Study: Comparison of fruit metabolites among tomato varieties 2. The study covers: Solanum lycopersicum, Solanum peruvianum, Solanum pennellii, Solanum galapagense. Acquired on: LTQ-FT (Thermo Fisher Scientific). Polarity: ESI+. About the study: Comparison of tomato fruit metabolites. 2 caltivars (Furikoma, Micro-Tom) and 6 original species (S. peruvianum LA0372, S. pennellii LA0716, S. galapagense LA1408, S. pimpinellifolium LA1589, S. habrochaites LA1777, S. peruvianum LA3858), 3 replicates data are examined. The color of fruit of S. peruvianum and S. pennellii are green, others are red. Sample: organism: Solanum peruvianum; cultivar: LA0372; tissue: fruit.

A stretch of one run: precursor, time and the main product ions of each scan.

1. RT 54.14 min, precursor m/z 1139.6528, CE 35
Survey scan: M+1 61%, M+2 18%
1010.4559 4
1053.5320 3
1081.5063 100
1082.6583 3
1111.5886 3
1121.5532 38

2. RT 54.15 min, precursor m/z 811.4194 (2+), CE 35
666.2303 14
680.3903 63
722.9244 16
736.7630 100
737.5071 30
788.4813 25
793.7940 9
1164.5381 9
1165.5205 21
1222.6031 10

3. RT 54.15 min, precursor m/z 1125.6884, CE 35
995.6040 6
996.6846 4
1038.6187 3
1066.6208 100
1067.6078 57
1096.5734 4
1097.5801 2
1106.5914 23
1107.5889 16

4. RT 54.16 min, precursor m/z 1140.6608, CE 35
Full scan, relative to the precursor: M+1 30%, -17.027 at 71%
1010.5334 3
1011.5962 4
1054.5911 3
1081.5618 52
1082.5674 100
1112.5912 3
1121.5764 18
1122.5491 40

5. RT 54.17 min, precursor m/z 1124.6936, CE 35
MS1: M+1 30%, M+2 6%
864.4404 2
995.5269 7
1038.6130 5
1065.8359 12
1066.5903 100
1067.5796 5
1096.6282 4
1106.6018 25

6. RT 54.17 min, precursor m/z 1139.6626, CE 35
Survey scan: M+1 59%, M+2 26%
1010.5817 4
1053.6205 3
1081.5730 100
1082.6589 3
1111.5145 3
1121.5669 38
1122.5752 2

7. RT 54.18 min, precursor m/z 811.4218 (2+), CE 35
666.2652 17
680.2241 50
680.9841 14
722.8052 10
736.7796 100
737.4612 33
788.5730 22
794.0112 9
1165.5018 18
1222.5627 10

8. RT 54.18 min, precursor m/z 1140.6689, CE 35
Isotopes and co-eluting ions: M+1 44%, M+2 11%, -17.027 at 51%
1010.5393 4
1011.5701 3
1053.5804 3
1054.6528 3
1081.6365 93
1082.5833 100
1111.5515 3
1112.5593 3
1121.5935 33
1122.5674 40

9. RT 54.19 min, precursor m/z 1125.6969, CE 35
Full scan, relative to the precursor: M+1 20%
995.5525 3
996.5427 7
1038.8005 2
1039.6028 3
1065.9501 7
1066.7660 48
1067.6304 100
1097.6747 3
1106.8331 10
1107.6555 28

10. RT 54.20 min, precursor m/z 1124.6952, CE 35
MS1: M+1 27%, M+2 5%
864.4998 2
995.6008 7
1038.5684 5
1062.5658 2
1065.7830 15
1066.5980 100
1067.6111 4
1096.6250 4
1106.5778 27

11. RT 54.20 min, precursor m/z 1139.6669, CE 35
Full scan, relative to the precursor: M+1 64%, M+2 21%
1010.6051 4
1053.5920 3
1081.5177 100
1082.5585 4
1111.5457 2
1121.5315 37

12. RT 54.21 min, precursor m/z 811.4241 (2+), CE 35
666.2203 11
680.1960 44
680.9503 12
722.7822 11
736.3283 12
737.0086 100
788.4898 18
793.7093 7
1165.5415 20
1222.5210 8

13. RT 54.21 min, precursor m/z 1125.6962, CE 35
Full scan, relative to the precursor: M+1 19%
995.6292 7
996.6213 5
1038.6637 3
1039.7415 3
1066.5907 100
1067.6216 65
1096.5297 3
1097.6499 2
1106.6619 23
1107.6238 18

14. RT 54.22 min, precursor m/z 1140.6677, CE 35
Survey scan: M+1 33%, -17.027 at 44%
1010.6187 2
1011.5684 4
1054.5872 3
1081.5416 42
1082.5654 100
1083.4945 2
1112.5972 3
1121.7301 18
1122.6155 36

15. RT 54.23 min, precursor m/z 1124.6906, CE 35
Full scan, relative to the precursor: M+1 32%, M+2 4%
864.5925 2
994.6327 3
995.5825 6
1038.5992 3
1065.5510 28
1066.5879 100
1067.5891 4
1096.7180 3
1105.7410 9
1106.6238 24

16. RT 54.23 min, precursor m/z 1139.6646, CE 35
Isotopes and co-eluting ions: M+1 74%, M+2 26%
1010.5703 5
1081.5453 100
1082.6067 3
1111.6370 2
1121.5615 38

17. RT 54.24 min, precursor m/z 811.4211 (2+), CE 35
666.1813 6
680.3498 48
723.0187 13
737.0135 100
788.4870 22
793.5884 8
1164.4894 7
1165.5541 16
1166.5925 5
1222.4631 6

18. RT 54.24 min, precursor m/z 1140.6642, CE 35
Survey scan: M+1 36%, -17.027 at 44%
1010.7714 2
1011.6316 5
1054.5940 3
1081.7328 41
1082.6379 100
1112.6096 3
1121.6769 14
1122.5811 42

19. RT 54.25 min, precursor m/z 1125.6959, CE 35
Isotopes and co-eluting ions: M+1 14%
995.6597 3
996.6431 6
1039.6427 4
1065.7822 4
1066.7827 40
1067.6201 100
1068.5693 3
1097.5748 4
1106.8031 7
1107.6190 28

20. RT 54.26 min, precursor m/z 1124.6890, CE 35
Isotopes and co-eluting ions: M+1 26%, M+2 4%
864.4412 2
994.7766 4
995.6215 6
1038.5935 4
1065.7605 35
1066.6270 100
1067.5518 4
1096.5900 4
1105.7869 6
1106.6394 24

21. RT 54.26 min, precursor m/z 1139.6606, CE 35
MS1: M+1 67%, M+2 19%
1010.5359 4
1053.5571 3
1081.5383 100
1082.5234 4
1111.5973 3
1121.5488 38

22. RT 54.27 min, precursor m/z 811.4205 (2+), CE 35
666.2780 13
680.2406 51
681.0602 18
722.9608 17
736.7557 100
737.4980 34
788.4770 24
793.6461 10
1164.5112 9
1165.5405 21

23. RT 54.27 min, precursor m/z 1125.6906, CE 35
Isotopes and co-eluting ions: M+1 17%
995.7526 4
996.5889 6
1038.7701 3
1039.6531 3
1066.5129 47
1067.5848 100
1068.5925 3
1097.7339 4
1106.6238 11
1107.6318 24

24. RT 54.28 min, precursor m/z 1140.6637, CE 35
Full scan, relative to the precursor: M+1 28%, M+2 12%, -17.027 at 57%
1011.6025 4
1054.6616 3
1081.5822 24
1082.5658 100
1083.6053 4
1112.5934 3
1121.7203 10
1122.6046 43

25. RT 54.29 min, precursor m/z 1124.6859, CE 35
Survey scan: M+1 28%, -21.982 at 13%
995.4851 6
1038.6243 3
1065.7599 23
1066.5920 100
1067.6870 3
1096.7170 3
1106.0897 9
1106.7036 20

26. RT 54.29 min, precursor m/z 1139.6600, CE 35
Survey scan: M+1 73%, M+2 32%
1010.6162 3
1053.5581 3
1081.5526 100
1082.5992 3
1111.6135 3
1121.5907 38

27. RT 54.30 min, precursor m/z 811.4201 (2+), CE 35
666.1894 9
680.3669 52
722.9026 9
736.9281 100
788.5229 17
793.6749 7
1066.5520 6
1164.6155 7
1165.4644 14
1222.5083 6

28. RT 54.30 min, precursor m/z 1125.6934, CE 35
995.6049 4
996.6709 7
1038.8655 2
1039.6519 3
1065.7837 4
1066.5757 38
1067.5818 100
1097.7223 4
1106.5908 8
1107.6326 27

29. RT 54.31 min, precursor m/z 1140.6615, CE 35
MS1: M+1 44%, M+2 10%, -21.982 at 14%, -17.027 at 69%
1010.7660 3
1011.6725 4
1054.6276 3
1081.5610 52
1082.5321 100
1112.5867 2
1121.5464 19
1122.5404 42

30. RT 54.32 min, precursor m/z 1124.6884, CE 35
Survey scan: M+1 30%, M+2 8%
864.4528 2
899.5537 2
994.7582 2
995.6421 7
1038.6666 4
1065.8667 22
1066.6309 100
1067.6873 4
1096.5752 3
1106.5449 27

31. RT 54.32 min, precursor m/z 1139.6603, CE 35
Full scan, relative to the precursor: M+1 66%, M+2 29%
1010.4833 4
1053.6244 3
1081.5752 100
1082.6416 3
1111.5624 2
1121.6162 40

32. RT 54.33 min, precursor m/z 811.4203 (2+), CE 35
666.3231 12
680.2043 50
680.9409 22
722.8141 15
736.7675 100
737.4650 34
788.2745 16
788.9054 10
1164.4846 10
1165.4752 21

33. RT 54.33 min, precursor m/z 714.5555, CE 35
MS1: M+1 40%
548.8843 18
550.0642 11
596.5926 9
600.2743 11
665.2028 8
679.5934 9
685.5582 10
696.3864 100
697.4219 13
698.1498 14

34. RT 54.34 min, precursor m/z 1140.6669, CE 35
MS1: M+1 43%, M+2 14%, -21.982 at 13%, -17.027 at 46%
1010.5051 4
1011.5205 4
1053.5581 2
1054.6399 3
1081.5756 79
1082.5942 100
1083.5079 2
1112.6802 3
1121.5742 28
1122.5635 42

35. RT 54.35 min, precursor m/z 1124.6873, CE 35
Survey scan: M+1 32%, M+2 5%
994.7227 3
995.5673 6
1038.6478 4
1065.7791 18
1066.5962 100
1067.6246 4
1096.6006 4
1106.6311 27

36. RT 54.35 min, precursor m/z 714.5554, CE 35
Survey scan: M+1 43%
392.8806 18
459.9059 16
516.7291 18
534.8049 19
549.0211 38
550.0280 17
696.0945 100
696.6948 74
697.9525 14
698.5917 14

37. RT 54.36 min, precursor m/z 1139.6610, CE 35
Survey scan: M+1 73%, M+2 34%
1010.4006 4
1053.5868 2
1081.5428 100
1082.5059 4
1111.6506 2
1121.6064 41

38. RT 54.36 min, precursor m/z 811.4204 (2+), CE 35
666.3675 11
680.2104 56
681.0135 15
722.7670 12
736.7734 100
737.4745 36
788.3123 22
793.5969 12
1165.5212 18
1222.5796 10

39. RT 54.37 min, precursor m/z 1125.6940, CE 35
995.6628 7
996.6238 6
1039.7866 3
1065.8386 9
1066.6356 83
1067.5914 100
1096.5767 3
1097.6453 4
1106.5681 19
1107.5806 28

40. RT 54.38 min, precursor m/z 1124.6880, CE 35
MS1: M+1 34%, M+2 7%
864.5511 2
994.5288 3
995.5497 6
1038.6390 4
1065.5842 38
1066.5847 100
1067.5950 3
1096.6484 4
1105.6995 10
1106.6500 21

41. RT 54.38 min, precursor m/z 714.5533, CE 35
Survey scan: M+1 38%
464.4180 5
498.2599 9
534.4407 25
549.1047 7
668.4836 6
696.2643 100
697.5304 6
698.3560 15
704.9868 14
705.9399 16

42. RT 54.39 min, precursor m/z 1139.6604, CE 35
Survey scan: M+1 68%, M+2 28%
1010.5385 4
1053.5660 2
1081.5593 100
1082.6156 2
1111.6128 2
1121.5330 40

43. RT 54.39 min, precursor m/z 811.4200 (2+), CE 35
666.5739 13
680.2066 51
680.9926 13
722.7801 13
736.7786 100
737.4652 36
788.4656 20
1066.5392 8
1164.6294 12
1165.5376 15

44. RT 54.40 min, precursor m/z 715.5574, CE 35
237.0829 9
503.6016 7
521.1470 9
526.0103 11
535.4280 10
609.3051 13
666.9855 11
697.3890 100
698.3525 10
699.4597 8

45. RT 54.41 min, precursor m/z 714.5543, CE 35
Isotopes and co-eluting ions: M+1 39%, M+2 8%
534.4151 17
535.5387 8
548.5516 3
549.5770 7
552.1565 5
599.3075 5
667.5532 5
682.3405 3
696.2518 100
697.3452 3

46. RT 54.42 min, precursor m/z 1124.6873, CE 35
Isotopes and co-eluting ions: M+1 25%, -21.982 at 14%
864.2961 2
994.8728 2
995.6361 7
1038.7227 5
1066.0631 23
1066.6726 100
1067.6678 4
1096.5789 4
1106.6163 28

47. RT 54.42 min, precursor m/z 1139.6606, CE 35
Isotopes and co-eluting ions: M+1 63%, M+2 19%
1010.5443 4
1053.5786 3
1081.4980 100
1082.5659 4
1111.5564 3
1121.5874 40

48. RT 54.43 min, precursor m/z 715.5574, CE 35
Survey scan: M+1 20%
481.0610 3
485.0963 5
517.4645 6
535.3718 24
545.9294 3
549.1435 7
558.8250 12
679.4472 6
697.3583 100
706.9069 4

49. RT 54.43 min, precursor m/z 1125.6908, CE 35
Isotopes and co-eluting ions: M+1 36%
995.6084 6
996.5657 6
1038.6281 3
1039.7201 4
1065.9138 9
1066.6659 80
1067.6062 100
1097.6473 4
1106.6145 18
1107.5964 26

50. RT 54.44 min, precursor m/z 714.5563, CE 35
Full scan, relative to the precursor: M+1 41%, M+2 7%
511.8594 6
534.1538 21
549.1863 11
552.1772 6
667.4360 6
668.6070 6
696.3392 100
697.5939 6
698.3343 6
706.1948 5

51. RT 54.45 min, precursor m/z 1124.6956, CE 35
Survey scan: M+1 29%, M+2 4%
994.5972 2
995.5918 7
1038.5957 4
1065.7952 35
1066.6318 100
1067.5625 3
1096.6405 4
1105.8547 6
1106.6478 25

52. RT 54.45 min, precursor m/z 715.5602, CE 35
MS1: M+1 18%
461.3036 4
534.4754 10
535.3297 13
553.4045 4
574.4473 10
600.5400 5
620.3444 4
641.8777 8
697.2675 100
698.7846 13

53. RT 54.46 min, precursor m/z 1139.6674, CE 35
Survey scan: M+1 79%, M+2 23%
1010.4910 4
1053.5844 3
1081.5497 100
1082.6233 2
1111.6855 3
1121.5728 36

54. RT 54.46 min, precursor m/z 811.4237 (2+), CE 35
666.2145 12
680.3946 63
722.9640 13
736.3957 24
737.1969 100
788.3915 18
793.6693 9
1066.4670 10
1165.5151 18
1222.5148 9

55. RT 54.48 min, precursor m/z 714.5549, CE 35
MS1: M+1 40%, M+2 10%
378.8645 3
516.0274 4
534.2525 23
549.3908 4
599.4962 3
631.9538 3
685.5208 3
696.3834 100
697.3609 6
705.6828 3

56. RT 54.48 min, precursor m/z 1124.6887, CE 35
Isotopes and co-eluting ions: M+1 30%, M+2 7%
864.5928 3
994.6106 3
995.5771 7
1038.6273 4
1065.5669 32
1066.6094 100
1067.4985 4
1096.6147 3
1105.7878 9
1106.6300 24

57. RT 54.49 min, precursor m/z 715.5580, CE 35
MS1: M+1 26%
253.2475 3
304.3555 4
357.0929 4
433.3975 5
478.1424 4
534.3344 6
535.3502 35
583.9661 3
697.4101 100
698.6376 4

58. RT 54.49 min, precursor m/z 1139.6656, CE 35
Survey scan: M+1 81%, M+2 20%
1010.5568 4
1081.5149 100
1082.4944 4
1121.5696 39

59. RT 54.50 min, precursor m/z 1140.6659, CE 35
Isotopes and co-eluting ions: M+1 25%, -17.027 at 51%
1010.5811 4
1011.6588 3
1053.5614 2
1054.5670 3
1081.5905 91
1082.5916 100
1111.5769 3
1112.6473 3
1121.5986 35
1122.5648 41

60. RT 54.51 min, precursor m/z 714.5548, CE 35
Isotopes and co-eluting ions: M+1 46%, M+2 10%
504.5499 5
511.4686 6
516.6089 3
534.3519 22
548.6520 3
552.2451 7
599.5893 2
667.9061 3
695.6254 5
696.3924 100
